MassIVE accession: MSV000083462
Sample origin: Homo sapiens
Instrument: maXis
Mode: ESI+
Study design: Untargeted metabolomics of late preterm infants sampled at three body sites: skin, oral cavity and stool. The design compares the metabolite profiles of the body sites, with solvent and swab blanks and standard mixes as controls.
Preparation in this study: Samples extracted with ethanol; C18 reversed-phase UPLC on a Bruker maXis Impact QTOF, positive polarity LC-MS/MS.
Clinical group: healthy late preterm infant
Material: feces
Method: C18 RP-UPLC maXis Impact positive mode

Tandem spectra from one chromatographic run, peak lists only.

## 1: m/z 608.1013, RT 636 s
| m/z | rel. int. |
|---|---|
| 563.384 | 55 |
| 505.333 | 100 |
| 447.290 | 69 |

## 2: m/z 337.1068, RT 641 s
| m/z | rel. int. |
|---|---|
| 337.107 | 100 |
| 335.184 | 13 |
| 83.085 | 6 |

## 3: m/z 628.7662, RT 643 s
| m/z | rel. int. |
|---|---|
| 628.766 | 100 |
| 621.423 | 6 |
| 563.376 | 4 |
| 506.337 | 2 |
| 505.333 | 7 |
| 467.306 | 4 |
| 448.300 | 3 |
| 447.294 | 8 |
| 445.277 | 2 |
| 438.794 | 3 |
| 409.264 | 3 |
| 389.253 | 7 |
| 371.244 | 3 |
| 351.230 | 3 |
| 233.176 | 2 |
| 175.134 | 3 |
| 117.092 | 5 |
| 99.079 | 2 |

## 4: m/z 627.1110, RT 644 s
| m/z | rel. int. |
|---|---|
| 625.043 | 12 |
| 624.038 | 100 |
| 623.029 | 13 |
| 621.415 | 8 |
| 563.378 | 7 |
| 542.011 | 9 |
| 541.011 | 4 |
| 525.853 | 5 |
| 505.339 | 5 |
| 496.330 | 7 |
| 477.992 | 4 |
| 447.294 | 10 |
| 438.283 | 4 |
| 409.274 | 5 |
| 389.253 | 8 |
| 313.202 | 4 |
| 175.133 | 5 |
| 117.091 | 9 |

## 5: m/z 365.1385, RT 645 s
| m/z | rel. int. |
|---|---|
| 365.138 | 100 |
| 243.100 | 15 |
| 163.076 | 4 |
| 116.970 | 4 |
| 105.034 | 4 |

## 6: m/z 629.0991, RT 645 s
| m/z | rel. int. |
|---|---|
| 629.097 | 100 |
| 621.419 | 8 |
| 563.381 | 5 |
| 525.356 | 3 |
| 505.338 | 6 |
| 496.325 | 4 |
| 467.810 | 2 |
| 448.301 | 3 |
| 447.297 | 8 |
| 438.295 | 5 |
| 409.270 | 5 |
| 389.248 | 6 |
| 380.248 | 5 |
| 313.204 | 3 |
| 175.133 | 3 |
| 157.104 | 3 |
| 117.089 | 3 |
| 99.081 | 2 |

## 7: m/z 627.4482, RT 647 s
| m/z | rel. int. |
|---|---|
| 625.047 | 13 |
| 624.039 | 100 |
| 621.422 | 16 |
| 563.388 | 5 |
| 542.016 | 11 |
| 505.335 | 15 |
| 496.331 | 8 |
| 480.004 | 6 |
| 467.816 | 5 |
| 447.293 | 15 |
| 438.288 | 7 |
| 409.273 | 10 |
| 389.253 | 11 |
| 371.248 | 6 |
| 351.225 | 6 |
| 313.204 | 6 |
| 203.095 | 5 |
| 117.092 | 9 |

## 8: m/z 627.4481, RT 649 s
| m/z | rel. int. |
|---|---|
| 625.045 | 20 |
| 624.035 | 100 |
| 623.037 | 6 |
| 621.422 | 7 |
| 563.374 | 6 |
| 542.012 | 8 |
| 505.338 | 7 |
| 496.335 | 7 |
| 467.309 | 7 |
| 448.296 | 5 |
| 447.297 | 17 |
| 438.796 | 7 |
| 409.270 | 7 |
| 389.246 | 9 |
| 380.246 | 5 |
| 342.222 | 5 |
| 313.201 | 7 |
| 186.128 | 7 |

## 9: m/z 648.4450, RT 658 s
| m/z | rel. int. |
|---|---|
| 648.447 | 100 |
| 621.419 | 9 |
| 563.374 | 4 |
| 525.352 | 5 |
| 505.333 | 5 |
| 467.314 | 6 |
| 447.292 | 8 |
| 438.291 | 6 |
| 409.269 | 5 |
| 389.254 | 12 |
| 380.747 | 4 |
| 380.248 | 6 |
| 338.109 | 7 |
| 337.106 | 51 |
| 313.199 | 3 |
| 203.093 | 4 |
| 175.132 | 3 |
| 117.092 | 4 |

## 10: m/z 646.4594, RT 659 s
| m/z | rel. int. |
|---|---|
| 621.427 | 39 |
| 563.371 | 38 |
| 525.853 | 27 |
| 525.343 | 31 |
| 506.348 | 33 |
| 505.345 | 49 |
| 496.330 | 22 |
| 467.815 | 26 |
| 467.306 | 49 |
| 447.295 | 62 |
| 438.290 | 70 |
| 409.266 | 43 |
| 389.253 | 61 |
| 380.244 | 54 |
| 337.108 | 100 |
| 233.177 | 27 |
| 186.124 | 27 |
| 175.133 | 25 |

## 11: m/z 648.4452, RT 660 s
| m/z | rel. int. |
|---|---|
| 648.447 | 100 |
| 621.421 | 4 |
| 563.379 | 9 |
| 525.352 | 3 |
| 505.341 | 5 |
| 496.333 | 4 |
| 467.310 | 5 |
| 447.292 | 10 |
| 438.791 | 3 |
| 438.289 | 5 |
| 409.271 | 4 |
| 389.255 | 7 |
| 380.250 | 4 |
| 338.105 | 4 |
| 337.107 | 35 |
| 186.124 | 3 |
| 175.134 | 3 |
| 117.091 | 3 |

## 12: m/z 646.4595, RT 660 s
| m/z | rel. int. |
|---|---|
| 621.421 | 75 |
| 563.377 | 57 |
| 525.355 | 30 |
| 505.332 | 70 |
| 496.838 | 49 |
| 496.335 | 53 |
| 467.311 | 47 |
| 448.298 | 29 |
| 447.297 | 92 |
| 439.295 | 31 |
| 438.793 | 40 |
| 438.292 | 54 |
| 409.269 | 54 |
| 389.253 | 44 |
| 380.251 | 53 |
| 337.109 | 100 |
| 175.134 | 40 |
| 117.093 | 65 |

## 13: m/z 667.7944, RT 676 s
| m/z | rel. int. |
|---|---|
| 667.793 | 100 |
| 622.430 | 4 |
| 621.421 | 5 |
| 563.394 | 4 |
| 525.364 | 2 |
| 505.335 | 4 |
| 467.310 | 3 |
| 447.294 | 6 |
| 438.288 | 2 |
| 409.769 | 3 |
| 409.268 | 3 |
| 389.254 | 4 |
| 380.246 | 3 |
| 351.232 | 5 |
| 313.196 | 2 |
| 175.134 | 2 |
| 117.090 | 3 |
| 99.082 | 3 |

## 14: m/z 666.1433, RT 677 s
| m/z | rel. int. |
|---|---|
| 621.428 | 78 |
| 563.376 | 48 |
| 554.370 | 35 |
| 525.355 | 62 |
| 505.338 | 64 |
| 496.334 | 56 |
| 467.817 | 35 |
| 467.312 | 56 |
| 447.293 | 74 |
| 438.787 | 35 |
| 429.281 | 34 |
| 409.270 | 82 |
| 390.250 | 42 |
| 389.252 | 74 |
| 313.201 | 45 |
| 233.175 | 35 |
| 175.137 | 55 |
| 117.093 | 100 |

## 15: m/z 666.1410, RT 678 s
| m/z | rel. int. |
|---|---|
| 622.418 | 37 |
| 621.417 | 72 |
| 563.378 | 44 |
| 525.856 | 40 |
| 506.341 | 53 |
| 505.335 | 54 |
| 496.338 | 49 |
| 467.810 | 35 |
| 467.313 | 42 |
| 447.296 | 100 |
| 438.288 | 59 |
| 409.271 | 72 |
| 389.256 | 73 |
| 380.245 | 46 |
| 351.226 | 51 |
| 233.176 | 38 |
| 175.133 | 46 |
| 157.104 | 37 |

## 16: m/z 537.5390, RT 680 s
| m/z | rel. int. |
|---|---|
| 489.807 | 14 |
| 471.798 | 8 |
| 426.799 | 20 |
| 415.805 | 5 |
| 408.792 | 6 |
| 397.795 | 5 |
| 381.801 | 25 |
| 363.790 | 8 |
| 354.819 | 7 |
| 343.822 | 4 |
| 336.802 | 22 |
| 318.793 | 11 |
| 309.816 | 5 |
| 300.313 | 7 |
| 299.308 | 22 |
| 283.287 | 20 |
| 282.280 | 100 |
| 281.293 | 13 |

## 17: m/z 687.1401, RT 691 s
| m/z | rel. int. |
|---|---|
| 687.141 | 100 |
| 679.464 | 6 |
| 621.418 | 5 |
| 563.378 | 5 |
| 525.352 | 4 |
| 505.337 | 3 |
| 496.328 | 3 |
| 467.812 | 5 |
| 467.313 | 4 |
| 447.294 | 6 |
| 438.792 | 3 |
| 438.290 | 3 |
| 409.268 | 6 |
| 389.250 | 3 |
| 380.248 | 4 |
| 175.131 | 2 |
| 157.105 | 4 |
| 117.092 | 2 |

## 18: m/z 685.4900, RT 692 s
| m/z | rel. int. |
|---|---|
| 679.461 | 65 |
| 621.420 | 75 |
| 583.400 | 58 |
| 563.370 | 67 |
| 525.349 | 84 |
| 505.337 | 49 |
| 496.834 | 66 |
| 496.330 | 81 |
| 467.310 | 52 |
| 447.300 | 78 |
| 438.286 | 100 |
| 409.771 | 47 |
| 409.270 | 80 |
| 389.254 | 56 |
| 351.230 | 44 |
| 313.200 | 43 |
| 175.133 | 83 |
| 117.091 | 63 |

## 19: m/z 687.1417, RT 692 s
| m/z | rel. int. |
|---|---|
| 687.140 | 100 |
| 679.457 | 6 |
| 621.418 | 4 |
| 563.375 | 6 |
| 525.352 | 4 |
| 505.334 | 6 |
| 496.830 | 3 |
| 467.307 | 7 |
| 447.297 | 6 |
| 438.291 | 7 |
| 409.263 | 4 |
| 400.266 | 3 |
| 389.250 | 5 |
| 342.219 | 4 |
| 331.212 | 3 |
| 313.202 | 4 |
| 186.127 | 3 |
| 117.089 | 3 |

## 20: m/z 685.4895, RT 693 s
| m/z | rel. int. |
|---|---|
| 679.473 | 48 |
| 622.429 | 50 |
| 621.420 | 56 |
| 563.381 | 80 |
| 525.356 | 72 |
| 505.339 | 100 |
| 467.309 | 59 |
| 447.288 | 70 |
| 438.281 | 47 |
| 409.776 | 45 |
| 409.270 | 75 |
| 389.249 | 69 |
| 380.752 | 58 |
| 371.245 | 55 |
| 331.208 | 50 |
| 313.202 | 52 |
| 175.133 | 61 |
| 117.091 | 50 |

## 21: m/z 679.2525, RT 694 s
| m/z | rel. int. |
|---|---|
| 487.322 | 5 |
| 467.309 | 8 |
| 447.293 | 11 |
| 438.796 | 5 |
| 438.288 | 6 |
| 413.215 | 5 |
| 409.266 | 7 |
| 389.247 | 8 |
| 380.249 | 7 |
| 366.140 | 16 |
| 365.136 | 100 |
| 341.305 | 8 |
| 338.115 | 6 |
| 337.105 | 47 |
| 313.199 | 7 |
| 233.173 | 7 |
| 186.125 | 5 |
| 175.132 | 5 |

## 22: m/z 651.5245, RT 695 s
| m/z | rel. int. |
|---|---|
| 415.225 | 6 |
| 355.187 | 7 |
| 341.309 | 12 |
| 339.291 | 7 |
| 338.110 | 23 |
| 337.106 | 100 |
| 265.259 | 6 |
| 121.101 | 5 |

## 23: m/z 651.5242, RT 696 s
| m/z | rel. int. |
|---|---|
| 433.236 | 6 |
| 413.215 | 12 |
| 341.309 | 16 |
| 339.292 | 11 |
| 339.189 | 10 |
| 338.109 | 17 |
| 337.106 | 100 |
| 337.056 | 5 |
| 259.045 | 6 |
| 189.009 | 6 |
| 95.087 | 6 |

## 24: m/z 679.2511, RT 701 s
| m/z | rel. int. |
|---|---|
| 583.410 | 4 |
| 554.368 | 4 |
| 505.341 | 4 |
| 496.820 | 3 |
| 496.339 | 5 |
| 447.303 | 4 |
| 438.285 | 5 |
| 389.252 | 5 |
| 366.140 | 19 |
| 365.137 | 100 |
| 351.213 | 4 |
| 342.220 | 3 |
| 338.107 | 7 |
| 337.105 | 50 |

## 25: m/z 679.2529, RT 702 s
| m/z | rel. int. |
|---|---|
| 574.380 | 4 |
| 467.316 | 6 |
| 447.292 | 7 |
| 438.288 | 4 |
| 409.264 | 4 |
| 380.255 | 4 |
| 371.240 | 5 |
| 366.140 | 24 |
| 365.137 | 100 |
| 365.084 | 6 |
| 338.111 | 8 |
| 337.106 | 51 |
| 117.091 | 8 |

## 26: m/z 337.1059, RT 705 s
| m/z | rel. int. |
|---|---|
| 337.107 | 100 |
| 335.183 | 11 |
| 133.976 | 4 |

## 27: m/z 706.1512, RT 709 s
| m/z | rel. int. |
|---|---|
| 706.152 | 100 |
| 679.464 | 6 |
| 563.375 | 7 |
| 525.352 | 5 |
| 505.345 | 4 |
| 496.335 | 5 |
| 495.318 | 3 |
| 467.323 | 3 |
| 447.295 | 4 |
| 438.794 | 4 |
| 438.285 | 7 |
| 409.269 | 4 |
| 389.250 | 5 |
| 366.143 | 12 |
| 365.138 | 63 |
| 337.108 | 4 |
| 175.132 | 4 |

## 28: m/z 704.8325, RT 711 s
| m/z | rel. int. |
|---|---|
| 679.456 | 8 |
| 621.424 | 12 |
| 505.330 | 14 |
| 496.328 | 14 |
| 495.325 | 7 |
| 467.808 | 8 |
| 467.312 | 27 |
| 447.291 | 18 |
| 438.286 | 12 |
| 409.275 | 11 |
| 389.251 | 13 |
| 380.253 | 11 |
| 366.141 | 14 |
| 365.136 | 100 |
| 337.108 | 10 |
| 233.179 | 7 |
| 175.133 | 9 |

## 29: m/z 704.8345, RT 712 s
| m/z | rel. int. |
|---|---|
| 679.461 | 23 |
| 621.417 | 11 |
| 563.374 | 16 |
| 554.372 | 12 |
| 525.348 | 19 |
| 505.334 | 11 |
| 496.842 | 12 |
| 496.330 | 11 |
| 467.313 | 14 |
| 447.293 | 17 |
| 438.292 | 16 |
| 409.269 | 28 |
| 389.252 | 15 |
| 380.248 | 32 |
| 371.240 | 13 |
| 366.138 | 12 |
| 365.137 | 100 |
| 117.091 | 22 |

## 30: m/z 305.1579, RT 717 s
| m/z | rel. int. |
|---|---|
| 305.159 | 100 |
| 303.144 | 9 |
